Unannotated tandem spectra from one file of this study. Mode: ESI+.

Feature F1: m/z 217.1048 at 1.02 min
80.948 [34]
84.960 [100]
90.977 [8]
102.970 [15]
120.981 [6]
132.966 [4]
150.977 [3]
160.961 [4]
178.971 [2]
183.959 [2]
188.956 [16]
198.940 [4]
200.922 [5]
206.939 [2]
206.966 [12]
209.927 [14]
211.953 [10]
217.105 [63]

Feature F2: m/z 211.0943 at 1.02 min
80.948 [100]
84.960 [21]
88.953 [2]
102.970 [4]
128.019 [4]
130.967 [3]
141.970 [3]
147.947 [3]
148.977 [2]
155.980 [3]
156.952 [6]
176.945 [3]
177.946 [13]
185.938 [4]
187.930 [7]
193.942 [3]
194.944 [3]
195.957 [5]
204.940 [14]
205.941 [79]
211.095 [11]

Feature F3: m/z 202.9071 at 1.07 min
82.014 [22]
84.960 [2]
100.024 [84]
118.035 [14]
123.040 [2]
128.951 [5]
130.967 [4]
148.977 [4]
174.913 [4]
176.928 [3]
179.981 [100]
192.923 [14]
197.992 [55]
202.907 [14]

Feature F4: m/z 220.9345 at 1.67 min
82.014 [3]
90.977 [100]
100.024 [11]
118.035 [4]
174.938 [4]
179.981 [33]
192.949 [3]
197.992 [22]
202.997 [3]

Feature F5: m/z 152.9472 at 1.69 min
84.011 [12]
88.990 [11]
102.022 [51]
107.001 [21]
112.006 [16]
120.033 [7]
129.021 [2]
130.017 [100]
148.027 [8]

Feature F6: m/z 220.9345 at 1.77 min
82.014 [4]
90.977 [100]
100.024 [12]
118.035 [5]
174.938 [4]
179.981 [36]
192.949 [4]
197.992 [23]
202.998 [3]

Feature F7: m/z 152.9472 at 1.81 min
84.012 [11]
88.990 [10]
102.022 [50]
107.001 [23]
112.006 [14]
120.033 [9]
125.012 [2]
129.021 [3]
130.017 [100]
148.028 [9]

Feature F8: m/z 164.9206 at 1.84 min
82.933 [9]
101.009 [3]
118.955 [5]
119.019 [13]
124.025 [3]
141.971 [100]
142.035 [27]
164.921 [75]

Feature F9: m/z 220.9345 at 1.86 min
82.014 [3]
90.977 [100]
100.024 [15]
118.035 [7]
174.938 [4]
179.981 [44]
192.949 [4]
197.992 [34]
202.997 [4]
216.002 [3]

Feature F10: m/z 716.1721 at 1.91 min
166.050 [9]
178.049 [3]
190.050 [4]
233.055 [4]
261.050 [9]
308.055 [3]
312.050 [6]
314.066 [11]
316.081 [16]
318.121 [4]
318.163 [3]
318.202 [3]
326.065 [10]
341.076 [6]
342.059 [6]
352.045 [10]
369.073 [13]
493.124 [4]
536.129 [4]
546.117 [5]
564.125 [100]
716.173 [36]

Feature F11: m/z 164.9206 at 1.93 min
82.933 [9]
118.955 [5]
119.019 [10]
141.971 [100]
142.035 [18]
164.921 [85]

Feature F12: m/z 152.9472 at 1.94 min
84.012 [11]
88.990 [12]
102.022 [50]
107.001 [22]
112.006 [16]
120.033 [7]
125.012 [2]
129.021 [2]
130.017 [100]
148.027 [7]

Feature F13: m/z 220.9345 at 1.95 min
82.014 [5]
90.977 [100]
100.024 [18]
118.035 [8]
174.937 [4]
179.981 [51]
192.949 [3]
197.992 [39]
202.997 [5]
216.002 [3]

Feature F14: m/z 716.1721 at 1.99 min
166.050 [9]
178.050 [5]
233.056 [4]
236.055 [3]
261.051 [9]
280.061 [3]
308.055 [6]
312.050 [6]
314.066 [10]
316.081 [19]
326.066 [13]
341.078 [8]
342.061 [7]
343.094 [3]
352.045 [13]
369.072 [15]
424.079 [3]
536.131 [4]
546.114 [6]
564.125 [100]
688.178 [6]
716.172 [37]

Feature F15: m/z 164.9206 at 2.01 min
82.933 [9]
101.008 [3]
118.955 [4]
119.019 [11]
124.024 [3]
141.971 [97]
142.035 [22]
160.045 [2]
164.921 [100]

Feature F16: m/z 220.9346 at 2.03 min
82.014 [7]
90.977 [100]
100.024 [25]
118.035 [9]
174.938 [4]
179.981 [64]
192.948 [4]
197.992 [47]
202.997 [5]
216.002 [3]

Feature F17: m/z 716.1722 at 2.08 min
166.050 [6]
178.050 [5]
190.050 [3]
233.056 [3]
236.056 [3]
261.050 [8]
308.055 [6]
312.050 [5]
314.066 [10]
316.082 [20]
326.065 [11]
341.076 [6]
342.060 [6]
352.045 [12]
369.072 [15]
411.084 [3]
519.106 [3]
536.137 [4]
546.118 [7]
564.125 [100]
688.181 [5]
716.173 [41]

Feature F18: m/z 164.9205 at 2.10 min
82.934 [8]
101.009 [2]
118.955 [7]
119.019 [11]
137.030 [2]
141.971 [100]
142.035 [22]
160.046 [2]
164.921 [99]

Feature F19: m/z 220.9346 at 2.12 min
82.014 [9]
90.977 [100]
100.024 [26]
118.035 [14]
136.046 [3]
174.938 [3]
179.981 [79]
192.948 [4]
197.992 [55]
202.998 [6]
216.002 [4]

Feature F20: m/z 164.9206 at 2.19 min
82.933 [8]
118.955 [7]
119.019 [12]
124.025 [2]
141.971 [100]
142.035 [20]
164.921 [97]

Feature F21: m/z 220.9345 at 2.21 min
82.014 [8]
90.977 [100]
100.024 [26]
118.035 [12]
136.046 [3]
174.938 [4]
179.981 [90]
192.949 [4]
197.992 [61]
202.997 [7]
216.003 [6]

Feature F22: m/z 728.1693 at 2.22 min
151.805 [3]
159.898 [3]
200.032 [12]
212.007 [4]
318.199 [3]
318.251 [4]
318.289 [5]
340.079 [26]
383.084 [5]
392.188 [4]
393.069 [8]
414.428 [4]
421.065 [7]
588.122 [33]
609.897 [4]
728.170 [100]

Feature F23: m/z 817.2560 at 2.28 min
178.050 [5]
277.119 [11]
328.082 [4]
330.097 [100]
429.166 [2]
498.151 [3]
650.198 [12]

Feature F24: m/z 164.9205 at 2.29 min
82.933 [9]
101.009 [3]
118.955 [6]
119.019 [13]
124.025 [2]
141.971 [93]
142.035 [21]
164.921 [100]

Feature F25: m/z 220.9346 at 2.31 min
82.014 [9]
90.977 [100]
100.024 [29]
118.035 [14]
136.046 [2]
161.971 [2]
174.938 [4]
179.981 [93]
192.949 [5]
197.992 [63]
202.998 [7]
216.003 [6]

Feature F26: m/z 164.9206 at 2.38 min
82.933 [10]
118.955 [6]
119.019 [11]
124.025 [2]
141.971 [100]
142.035 [24]
160.046 [2]
164.921 [90]

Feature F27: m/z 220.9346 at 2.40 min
82.014 [9]
90.977 [100]
100.024 [26]
118.035 [13]
136.046 [4]
174.938 [5]
179.981 [86]
192.949 [5]
197.992 [65]
202.998 [9]
216.002 [8]

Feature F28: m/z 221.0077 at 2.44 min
82.014 [8]
90.977 [100]
100.024 [28]
118.035 [16]
136.046 [3]
174.938 [4]
179.981 [91]
192.950 [3]
197.992 [67]
202.997 [10]
216.002 [7]
221.007 [3]

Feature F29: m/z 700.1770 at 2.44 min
166.050 [9]
178.050 [5]
190.050 [4]
233.054 [3]
236.056 [4]
261.051 [9]
308.056 [8]
312.050 [4]
314.065 [7]
316.081 [20]
318.253 [4]
318.287 [4]
326.066 [13]
341.078 [8]
342.060 [7]
352.044 [14]
369.072 [12]
464.096 [4]
520.138 [4]
548.131 [100]
672.181 [5]
700.176 [40]

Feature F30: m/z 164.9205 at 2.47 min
82.933 [10]
101.008 [2]
118.955 [5]
119.019 [10]
141.971 [100]
142.035 [19]
164.921 [75]

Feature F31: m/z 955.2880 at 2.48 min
139.040 [3]
178.050 [94]
222.113 [3]
267.134 [3]
275.102 [6]
277.118 [100]
283.060 [5]
301.069 [4]
305.113 [4]
309.064 [3]
318.290 [5]
328.082 [24]
329.091 [5]
427.151 [21]
468.129 [85]
498.151 [23]
567.195 [11]
648.185 [9]
788.228 [9]
815.234 [8]
904.313 [3]
955.283 [4]

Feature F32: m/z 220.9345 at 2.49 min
82.014 [9]
90.977 [100]
100.024 [29]
118.035 [15]
174.939 [4]
179.981 [89]
192.949 [3]
197.992 [66]
202.997 [9]
216.002 [6]

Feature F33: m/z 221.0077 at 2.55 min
82.014 [8]
90.977 [100]
100.024 [27]
118.035 [15]
136.046 [3]
174.938 [5]
179.981 [81]
192.950 [3]
197.992 [61]
202.997 [7]
216.002 [7]
221.008 [3]

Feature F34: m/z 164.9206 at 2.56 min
82.933 [9]
118.955 [6]
119.019 [7]
141.971 [100]
142.035 [12]
164.921 [50]

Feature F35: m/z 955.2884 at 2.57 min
102.854 [5]
112.002 [5]
178.050 [79]
221.187 [5]
277.118 [99]
318.138 [8]
318.180 [6]
318.249 [7]
328.081 [30]
329.091 [7]
427.154 [24]
468.129 [100]
498.152 [20]
648.182 [9]
788.229 [10]
815.242 [6]

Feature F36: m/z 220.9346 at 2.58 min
82.014 [8]
90.977 [100]
100.024 [28]
118.035 [14]
136.046 [3]
174.938 [4]
179.981 [86]
192.949 [4]
197.992 [60]
202.998 [8]
216.002 [6]

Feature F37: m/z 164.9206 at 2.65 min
82.933 [10]
118.955 [5]
119.019 [4]
141.971 [100]
142.035 [8]
164.921 [28]

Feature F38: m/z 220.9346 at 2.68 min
82.014 [8]
90.977 [100]
100.024 [23]
118.035 [13]
136.046 [3]
174.938 [4]
179.981 [73]
192.949 [4]
197.992 [50]
202.998 [7]
216.002 [5]

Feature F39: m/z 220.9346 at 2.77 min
82.014 [8]
90.977 [100]
100.024 [24]
101.060 [4]
118.035 [14]
136.046 [3]
174.938 [5]
179.981 [74]
192.950 [4]
197.992 [54]
202.997 [7]
216.002 [5]

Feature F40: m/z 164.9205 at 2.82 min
82.933 [10]
118.955 [6]
119.019 [3]
141.971 [100]
142.035 [6]
164.921 [19]

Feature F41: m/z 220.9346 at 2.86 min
82.014 [7]
87.044 [2]
90.977 [100]
100.024 [24]
118.035 [13]
136.046 [3]
174.938 [4]
179.981 [65]
192.949 [4]
197.992 [53]
202.997 [6]
216.003 [7]

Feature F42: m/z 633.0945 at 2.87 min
127.033 [10]
128.041 [6]
141.048 [12]
152.047 [7]
156.059 [6]
163.039 [4]
168.077 [4]
178.050 [30]
180.065 [10]
185.038 [12]
200.049 [3]
202.065 [100]
204.061 [5]
209.974 [5]
223.072 [9]
224.078 [7]
279.089 [6]
360.006 [15]
387.017 [5]
432.038 [20]
433.046 [4]
633.097 [6]

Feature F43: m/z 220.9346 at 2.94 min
82.014 [7]
90.977 [100]
100.024 [23]
118.035 [14]
136.046 [3]
174.938 [4]
179.981 [70]
192.949 [4]
197.992 [52]
202.998 [6]
216.002 [6]

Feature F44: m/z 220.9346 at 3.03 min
82.014 [6]
90.977 [100]
100.024 [20]
118.035 [12]
174.938 [6]
179.981 [60]
192.949 [4]
197.992 [47]
202.997 [5]
216.002 [5]

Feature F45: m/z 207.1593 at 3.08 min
80.948 [54]
90.977 [100]
102.022 [6]
105.061 [5]
107.978 [6]
121.935 [5]
131.107 [56]
141.971 [9]
143.036 [6]
162.954 [6]
183.975 [9]

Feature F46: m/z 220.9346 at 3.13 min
82.014 [6]
87.044 [3]
90.977 [100]
100.024 [21]
118.035 [13]
174.938 [6]
179.981 [65]
192.949 [3]
197.992 [45]
202.997 [5]
216.003 [5]

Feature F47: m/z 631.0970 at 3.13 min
127.033 [10]
128.040 [7]
141.049 [13]
152.047 [7]
156.059 [5]
166.050 [2]
168.077 [3]
178.050 [28]
180.065 [11]
185.039 [12]
200.049 [3]
202.065 [100]
207.975 [8]
223.071 [8]
224.079 [6]
264.996 [3]
279.089 [5]
358.008 [13]
385.018 [4]
430.039 [17]
431.047 [5]
631.095 [4]

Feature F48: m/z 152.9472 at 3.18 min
82.933 [2]
84.011 [11]
88.990 [11]
102.022 [49]
107.001 [21]
112.006 [16]
120.033 [8]
125.012 [2]
130.017 [100]
148.027 [8]

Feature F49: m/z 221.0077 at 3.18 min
82.014 [5]
90.977 [100]
100.024 [17]
118.035 [10]
136.046 [2]
174.938 [4]
179.981 [56]
192.949 [4]
197.992 [39]
202.998 [5]
216.002 [5]

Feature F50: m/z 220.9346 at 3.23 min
82.014 [7]
90.977 [100]
100.024 [20]
118.035 [13]
136.046 [2]
174.938 [4]
179.981 [55]
192.948 [3]
197.992 [42]
202.998 [6]
216.003 [5]

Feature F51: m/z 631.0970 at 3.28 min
127.033 [11]
128.041 [9]
141.049 [13]
152.047 [6]
156.059 [5]
166.050 [5]
178.050 [29]
180.066 [10]
185.038 [11]
200.049 [4]
202.065 [100]
206.044 [3]
207.976 [8]
223.071 [7]
224.079 [3]
279.089 [4]
318.267 [4]
318.305 [3]
358.008 [11]
430.041 [18]
431.046 [5]
631.093 [5]

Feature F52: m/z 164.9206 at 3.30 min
82.933 [10]
118.955 [6]
119.019 [2]
141.971 [100]
142.035 [5]
164.921 [12]

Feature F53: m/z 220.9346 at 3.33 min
82.014 [5]
90.977 [100]
100.024 [18]
118.035 [11]
136.046 [3]
174.938 [6]
179.981 [55]
192.948 [3]
197.992 [42]
202.997 [4]
216.002 [5]

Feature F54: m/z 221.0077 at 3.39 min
82.014 [5]
90.977 [100]
100.024 [19]
118.035 [11]
136.046 [2]
174.938 [5]
179.981 [53]
192.948 [3]
197.992 [39]
202.997 [4]
216.002 [5]
221.008 [2]

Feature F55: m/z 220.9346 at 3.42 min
82.014 [5]
90.977 [100]
100.024 [20]
118.035 [12]
136.046 [2]
174.938 [6]
179.981 [56]
192.949 [3]
197.955 [2]
197.992 [42]
202.997 [5]
216.003 [5]

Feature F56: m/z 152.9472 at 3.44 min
84.011 [12]
88.990 [12]
102.022 [52]
107.001 [24]
112.006 [17]
120.033 [7]
125.012 [2]
129.020 [3]
130.017 [100]
148.027 [9]

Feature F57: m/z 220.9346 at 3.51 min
82.014 [6]
90.977 [100]
100.024 [19]
118.035 [12]
136.046 [2]
174.938 [6]
179.981 [53]
192.949 [4]
197.992 [42]
202.997 [5]
216.002 [5]

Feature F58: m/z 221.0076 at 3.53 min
82.014 [5]
90.977 [100]
100.024 [16]
118.035 [12]
136.046 [3]
174.938 [5]
179.981 [56]
192.948 [3]
197.992 [40]
202.997 [5]
216.002 [5]

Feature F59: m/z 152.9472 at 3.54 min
84.012 [11]
88.990 [10]
102.022 [47]
107.001 [21]
112.006 [15]
120.033 [7]
125.012 [2]
129.021 [2]
130.017 [100]
148.027 [9]

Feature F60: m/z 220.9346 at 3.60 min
82.014 [5]
90.977 [100]
100.024 [18]
118.035 [11]
136.046 [2]
174.937 [4]
179.981 [56]
192.949 [3]
197.992 [42]
202.998 [5]
216.002 [6]

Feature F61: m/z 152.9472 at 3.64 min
84.012 [12]
88.990 [11]
102.022 [47]
107.001 [22]
112.006 [16]
120.033 [7]
125.011 [2]
129.021 [2]
130.017 [100]
148.027 [7]

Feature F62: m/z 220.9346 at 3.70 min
82.014 [4]
90.977 [100]
100.024 [16]
118.035 [11]
136.046 [2]
174.938 [5]
179.981 [48]
192.948 [3]
197.992 [37]
202.998 [4]
216.002 [4]

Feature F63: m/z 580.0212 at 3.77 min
131.073 [4]
158.084 [23]
209.974 [15]
211.990 [3]
237.003 [3]
239.000 [100]
286.987 [3]
462.933 [2]
469.975 [2]
480.943 [5]
497.968 [8]
498.953 [3]
515.981 [9]

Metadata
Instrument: Q Exactive
Preparation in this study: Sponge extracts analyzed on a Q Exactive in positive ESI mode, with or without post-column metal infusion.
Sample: material: sponge extract; method: positive mode, V/Ca/Mg infusion
Dataset: 06102022 QE pos-mode
Tags: sponge, metal, halogen
